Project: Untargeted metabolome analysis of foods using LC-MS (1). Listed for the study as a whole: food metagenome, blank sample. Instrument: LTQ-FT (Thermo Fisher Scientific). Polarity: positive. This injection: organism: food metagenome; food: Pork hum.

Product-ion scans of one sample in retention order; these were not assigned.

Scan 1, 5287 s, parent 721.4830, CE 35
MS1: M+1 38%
274.9868:7 335.3472:47 353.3073:14 391.4360:33 392.4223:6 444.2274:13 564.6421:5 581.0118:62 581.6540:70 582.8558:27 607.5057:100 610.4515:29 611.3489:10 621.6145:5 685.5676:18 703.7800:31 704.6480:61

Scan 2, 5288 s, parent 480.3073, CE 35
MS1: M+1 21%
339.3196:49 419.1222:7 462.3122:100

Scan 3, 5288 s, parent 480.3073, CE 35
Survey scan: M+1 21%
184.0857:7 339.3109:10 340.3522:29 420.3279:7 421.2504:4 462.1859:3 463.3066:69 464.3756:100 465.4361:2 472.7178:1

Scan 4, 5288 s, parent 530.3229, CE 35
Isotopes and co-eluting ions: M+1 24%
165.1884:1 221.9364:4 288.0709:6 361.1645:4 374.0160:2 376.2643:2 389.3692:13 390.4295:71 440.2339:3 464.4996:3 469.4893:6 475.1381:1 496.1404:5 512.8986:57 513.5137:100 514.5413:2

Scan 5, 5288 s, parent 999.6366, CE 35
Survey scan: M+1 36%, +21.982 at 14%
303.8769:23 581.6450:6 773.6857:20 937.1537:100 937.8721:32

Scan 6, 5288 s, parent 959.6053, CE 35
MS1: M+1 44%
339.2752:6 341.4082:3 481.1982:100 613.5288:9 677.2571:4 697.7647:5 901.4657:30 917.4420:19 943.4990:30

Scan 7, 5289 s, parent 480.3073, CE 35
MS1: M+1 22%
339.3004:46 419.0910:10 462.2453:100

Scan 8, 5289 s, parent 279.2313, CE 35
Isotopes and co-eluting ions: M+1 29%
109.0557:11 122.9688:9 136.9538:23 151.0474:21 159.0299:9 163.0883:10 165.0535:12 169.0683:8 173.1437:8 176.9900:12 179.0640:17 181.0125:15 191.2031:15 195.1664:20 205.0515:14 209.1549:24 219.1538:8 220.9837:13 223.0707:23 237.2057:14 243.1469:73 261.2512:100

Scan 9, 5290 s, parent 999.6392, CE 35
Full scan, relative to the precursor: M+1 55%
415.2586:13 555.6189:9 705.1272:4 771.6577:68 781.2203:6 877.4624:26 927.3606:13 938.5110:100

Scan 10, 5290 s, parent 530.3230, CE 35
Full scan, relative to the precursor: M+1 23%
189.9168:2 214.2227:2 218.1015:2 247.2620:2 300.9433:2 316.3376:4 356.0580:1 358.4168:4 372.3820:3 389.3506:34 390.2527:55 469.4137:5 470.5043:5 482.8098:4 487.3907:3 489.2189:1 512.2899:76 513.3984:100 515.4774:1

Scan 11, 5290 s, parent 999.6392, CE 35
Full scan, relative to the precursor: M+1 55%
319.1320:100 694.6281:43 742.6256:44 939.7893:22 964.2117:47

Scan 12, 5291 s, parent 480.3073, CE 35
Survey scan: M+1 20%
419.1812:6 462.3173:100

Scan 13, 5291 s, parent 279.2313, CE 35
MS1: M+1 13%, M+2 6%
108.9178:7 123.0300:13 136.9308:19 146.9655:10 148.8156:10 151.0853:15 161.0547:9 164.9884:15 166.9975:7 173.1212:16 177.1153:13 178.9903:9 181.0369:10 187.0876:11 191.1719:12 195.1402:23 197.0926:7 209.1771:31 221.1212:10 223.2669:32 243.1822:52 261.2539:100

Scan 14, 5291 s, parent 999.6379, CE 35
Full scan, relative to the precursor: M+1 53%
655.6832:100 841.0579:70 939.3785:68 983.0459:50

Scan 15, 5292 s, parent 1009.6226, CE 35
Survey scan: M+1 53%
486.0520:4 680.4619:23 729.3683:31 806.2350:100 922.1426:16 951.3007:31 952.9249:12

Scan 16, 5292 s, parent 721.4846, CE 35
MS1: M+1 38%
225.2317:18 335.3074:24 353.2165:37 391.2630:33 393.2008:22 409.1240:30 473.2297:13 524.4565:21 533.4821:29 551.6476:34 563.6346:33 564.5959:16 580.6968:22 581.6240:61 591.5079:12 595.3492:37 604.4473:22 607.6124:36 621.5013:100 637.4811:13 690.3799:52 703.3314:51

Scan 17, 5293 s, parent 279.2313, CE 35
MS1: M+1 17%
108.9085:11 123.0903:25 136.9269:23 151.0412:20 161.0836:9 162.8839:10 165.1386:19 166.9982:7 173.2246:15 177.0304:14 179.0639:23 181.0983:9 187.1371:13 191.0908:15 195.1220:31 205.0575:16 209.0279:26 219.2410:18 221.1598:8 223.0875:22 243.2340:71 261.2787:100

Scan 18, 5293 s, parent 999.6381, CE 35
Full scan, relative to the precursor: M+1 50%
531.1100:8 548.0647:100 964.8698:48

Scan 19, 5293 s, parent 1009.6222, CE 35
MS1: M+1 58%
412.6945:74 653.7711:100 697.1844:26 987.6677:23

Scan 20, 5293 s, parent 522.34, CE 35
183.9885:11 184.9365:4 186.0404:1 337.2960:8 350.4335:3 479.0590:1 502.4361:2 503.4554:43 504.4415:100

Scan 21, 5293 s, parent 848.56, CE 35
270.8981:4 352.7581:7 419.2987:3 467.0899:15 511.6241:7 512.5467:3 516.6921:2 534.7631:10 647.5226:11 672.5399:4 673.4771:3 689.3290:6 690.4648:12 711.9968:3 729.4251:17 730.5905:74 763.7292:2 774.1501:4 794.2933:14 812.6277:28 829.9691:19 830.6537:100

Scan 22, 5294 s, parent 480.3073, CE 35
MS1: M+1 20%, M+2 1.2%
339.3290:20 340.3980:43 419.2221:4 420.2078:8 462.2881:40 463.2624:100

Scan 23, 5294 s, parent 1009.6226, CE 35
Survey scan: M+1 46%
393.9828:33 530.2234:24 693.9933:27 715.4711:50 840.6660:100

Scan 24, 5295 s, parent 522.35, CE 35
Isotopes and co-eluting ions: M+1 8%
184.0712:13 184.9549:7 417.1095:3 502.7717:7 503.5264:100 504.4373:83

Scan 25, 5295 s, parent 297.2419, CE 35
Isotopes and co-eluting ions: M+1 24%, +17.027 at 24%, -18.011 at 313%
139.0141:2 148.9865:2 152.9302:2 165.1776:2 183.0917:3 185.1210:6 196.9188:3 199.1109:2 211.2427:2 213.1539:3 221.2247:2 233.1323:5 237.0266:2 239.1661:13 243.1259:3 251.1199:2 253.0763:6 255.0995:2 257.1757:2 261.0630:11 269.1973:2 279.2010:100

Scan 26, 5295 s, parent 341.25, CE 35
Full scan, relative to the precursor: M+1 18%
106.9878:11 121.0406:4 134.9428:12 150.1974:13 156.8910:3 159.0911:9 171.2068:5 245.3007:9 271.0398:20 283.1702:3 295.3614:6 299.1040:21 305.2499:100

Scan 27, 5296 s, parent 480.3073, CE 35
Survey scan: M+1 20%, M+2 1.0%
339.3097:31 340.3563:50 419.2346:4 420.1880:6 462.4000:59 463.2630:100

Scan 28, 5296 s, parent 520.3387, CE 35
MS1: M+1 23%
184.1220:17 184.9329:4 253.2410:3 263.2589:5 294.9867:1 360.9565:2 409.7113:3 417.4337:11 503.4507:100 504.3989:76

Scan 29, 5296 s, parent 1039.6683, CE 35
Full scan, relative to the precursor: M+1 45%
502.4012:50 520.4728:100 530.8531:3 547.4338:3 604.9329:9 623.0146:2 978.1454:2

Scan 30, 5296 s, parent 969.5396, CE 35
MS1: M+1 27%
412.4096:78 755.6201:55 792.8716:21 818.5331:67 908.1434:66 909.4421:100 950.7454:67 951.4479:66

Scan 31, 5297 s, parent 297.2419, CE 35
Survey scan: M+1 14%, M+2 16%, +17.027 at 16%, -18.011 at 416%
123.0162:1 139.0273:2 169.0495:2 185.0836:1 197.1043:4 207.1159:1 211.1390:5 221.1052:2 225.2408:1 233.2619:2 236.9634:2 239.1335:5 243.0638:3 251.2346:3 255.1286:1 261.1630:6 279.1958:100

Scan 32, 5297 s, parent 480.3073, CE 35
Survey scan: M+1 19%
155.0697:1 339.3762:16 340.3503:33 419.1635:2 420.2063:3 438.1849:1 462.3974:25 463.2244:100

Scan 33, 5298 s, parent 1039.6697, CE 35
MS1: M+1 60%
502.5490:25 520.4327:100 534.4252:1 558.4202:1 623.3676:13 903.5344:4 980.7168:1

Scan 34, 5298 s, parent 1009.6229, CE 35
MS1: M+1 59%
530.7861:14 714.7083:8 961.9471:21 974.5890:100

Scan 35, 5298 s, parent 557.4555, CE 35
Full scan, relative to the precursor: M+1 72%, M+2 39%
195.0905:3 225.2706:3 239.2567:13 299.0222:15 319.3219:5 323.1566:3 328.9037:3 334.9275:11 351.2807:8 355.4071:5 395.7543:3 397.3790:4 409.4865:5 411.3167:3 415.3362:6 447.2849:2 459.5096:6 503.8941:3 521.4133:90 525.9255:4 531.3581:3 539.5426:100

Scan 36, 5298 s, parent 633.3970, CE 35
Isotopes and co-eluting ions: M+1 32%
265.0136:26 319.1050:32 332.8295:34 350.8553:44 353.0081:46 354.3607:60 355.2865:34 383.2589:68 413.4377:20 453.5519:17 459.0923:29 474.1464:44 520.6224:19 523.4012:30 540.8111:19 545.5715:31 574.5779:34 589.2984:100 596.3677:57 613.2864:28 614.5858:65 615.5357:62

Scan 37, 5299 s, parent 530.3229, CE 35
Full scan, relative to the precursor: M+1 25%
315.2819:5 358.3403:2 389.4131:65 469.3345:11 487.2686:4 512.2848:100

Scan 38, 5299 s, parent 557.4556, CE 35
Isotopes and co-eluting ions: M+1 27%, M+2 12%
233.1873:5 277.1521:5 293.2924:5 375.4287:5 381.4397:5 387.3293:6 391.2669:6 395.3801:5 405.4142:5 409.6533:5 411.3951:4 413.3630:4 415.4442:7 423.6768:8 433.4612:13 445.4311:4 451.4967:5 487.5519:13 503.6146:15 521.4488:98 539.0294:35 539.6491:100

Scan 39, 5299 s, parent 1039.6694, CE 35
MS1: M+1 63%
281.2627:1 502.5143:24 520.4249:100 534.4215:6 623.3855:10 962.5730:2 980.8340:7

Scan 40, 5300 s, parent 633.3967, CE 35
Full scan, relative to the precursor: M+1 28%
241.2244:23 262.2598:57 337.1183:51 367.2688:61 384.2593:24 452.9374:16 521.5704:15 522.9291:91 526.5533:20 529.4781:21 540.5583:100 541.1802:45 578.5347:23 593.3322:14 599.2412:17 614.8977:31 615.7872:42

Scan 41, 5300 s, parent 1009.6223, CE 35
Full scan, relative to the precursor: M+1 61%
731.5640:55 795.3719:100

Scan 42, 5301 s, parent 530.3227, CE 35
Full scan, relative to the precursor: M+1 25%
297.3138:2 315.3410:5 389.4052:55 432.5312:1 469.3016:17 487.2582:2 512.2579:100

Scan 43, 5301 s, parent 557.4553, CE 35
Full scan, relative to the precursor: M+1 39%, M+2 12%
265.2898:4 279.2692:4 367.3201:5 371.3542:4 373.2655:4 395.3824:5 401.4727:7 409.4254:4 429.4003:3 437.4073:6 445.6652:3 447.4469:5 451.5056:4 465.5067:3 473.7346:3 483.3724:5 487.5743:7 503.5153:10 521.5595:89 538.7275:4 539.5350:100 540.6727:4

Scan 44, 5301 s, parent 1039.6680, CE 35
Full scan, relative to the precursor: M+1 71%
502.3108:47 503.1086:2 503.7188:9 520.4224:100 521.3909:73 534.8212:5 535.4703:2 623.3977:10 832.3264:3

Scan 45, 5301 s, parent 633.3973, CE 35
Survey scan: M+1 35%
261.2758:7 279.8502:19 325.8884:15 354.3591:51 439.3269:93 459.3032:34 590.3883:36 614.8992:100 615.6390:32

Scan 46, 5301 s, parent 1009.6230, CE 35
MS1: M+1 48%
741.8420:79 774.4871:13 840.1245:100 866.4856:51 995.2048:28

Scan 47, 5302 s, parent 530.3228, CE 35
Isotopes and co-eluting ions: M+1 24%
297.1807:2 315.3224:4 389.3265:57 469.3697:13 487.4185:5 512.2663:100

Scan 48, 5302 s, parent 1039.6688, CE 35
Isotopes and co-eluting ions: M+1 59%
443.5195:5 502.4990:61 503.3975:20 520.3192:100 521.3571:97 534.4487:4 535.3705:2 623.3929:4 624.4599:8 1022.6694:8

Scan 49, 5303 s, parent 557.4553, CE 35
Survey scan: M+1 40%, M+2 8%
279.2619:8 293.3233:6 327.0490:9 353.2614:5 369.6620:7 371.4189:6 387.3549:10 398.4337:6 427.5009:5 429.6878:7 437.4853:8 459.4958:9 487.6589:9 488.4883:10 497.3981:16 499.3300:9 503.5953:15 504.5385:14 521.5345:74 522.4937:65 539.4734:100 540.5341:89

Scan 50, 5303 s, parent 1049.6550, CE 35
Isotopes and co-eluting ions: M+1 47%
827.4303:100 926.7850:17

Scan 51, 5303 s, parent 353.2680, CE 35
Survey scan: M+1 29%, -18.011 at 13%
146.8526:4 152.9475:2 155.0314:2 163.1401:5 165.1487:6 171.0517:5 173.0345:5 177.2162:2 179.0120:3 181.0797:4 201.2282:2 227.0952:2 233.0919:2 243.2994:26 261.2095:83 263.3157:5 279.2627:100 297.2798:12 311.1565:2 312.0992:2 317.3661:3 335.2415:28

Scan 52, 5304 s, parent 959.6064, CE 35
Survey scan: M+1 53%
419.3960:3 436.8937:6 462.3745:5 480.3239:100 812.4563:1 839.8338:1

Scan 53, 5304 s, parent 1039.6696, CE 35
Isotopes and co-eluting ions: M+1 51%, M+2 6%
338.3495:2 502.4247:24 503.4473:12 520.3884:100 521.5000:54 534.4816:6 535.3636:1 623.4671:16 624.4740:5 649.9437:1 856.6553:2 981.9108:6

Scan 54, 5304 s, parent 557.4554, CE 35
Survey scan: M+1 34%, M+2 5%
186.9477:10 201.2152:8 257.2015:11 279.1911:8 317.2219:10 331.3569:10 367.2488:7 398.7703:7 419.0676:7 423.1547:8 424.1472:10 429.7952:14 443.6581:8 473.4577:13 493.4377:8 497.1296:14 503.4901:14 504.4058:8 521.5345:100 522.5280:49 539.5418:91 540.5307:84

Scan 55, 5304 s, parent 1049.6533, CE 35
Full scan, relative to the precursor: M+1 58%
516.2472:18 692.4279:100 720.6198:54 723.9125:82 990.3209:60 1030.5973:22

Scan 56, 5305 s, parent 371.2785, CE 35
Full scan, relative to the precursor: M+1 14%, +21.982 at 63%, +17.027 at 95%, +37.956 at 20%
279.2902:4 297.1763:1 339.0585:1 341.2575:2 353.3623:100

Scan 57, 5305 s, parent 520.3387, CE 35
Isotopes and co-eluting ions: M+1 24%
183.9966:15 502.4458:100

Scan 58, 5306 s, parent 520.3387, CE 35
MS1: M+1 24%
184.0692:22 185.0048:3 502.4468:100 503.4407:69

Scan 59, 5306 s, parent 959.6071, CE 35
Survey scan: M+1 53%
308.6640:1 462.2431:21 480.2998:100 658.8227:2 797.7209:2 899.6782:1 923.8773:2 940.8497:2

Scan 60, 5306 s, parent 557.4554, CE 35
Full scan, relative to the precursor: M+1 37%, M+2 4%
212.8722:6 238.9570:7 339.4110:6 370.3380:6 373.4472:8 397.4003:7 401.4183:8 415.7714:9 423.4760:18 433.4634:8 465.4527:7 473.4218:9 487.4851:12 488.5100:7 497.1672:10 501.3645:6 503.7119:6 504.4897:6 521.4732:63 522.5087:50 539.5816:100 540.5992:58

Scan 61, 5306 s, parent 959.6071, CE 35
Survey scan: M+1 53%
339.2573:9 462.1647:31 463.2237:6 480.2587:100 481.2149:54 683.0554:8 726.7907:3 813.5384:8 887.1382:8 899.6369:2 941.6860:5

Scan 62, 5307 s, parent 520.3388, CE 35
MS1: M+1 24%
184.0624:16 502.3871:100

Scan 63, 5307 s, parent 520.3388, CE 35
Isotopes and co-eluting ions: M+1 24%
183.9996:20 185.0033:1 502.4595:100 503.5515:58
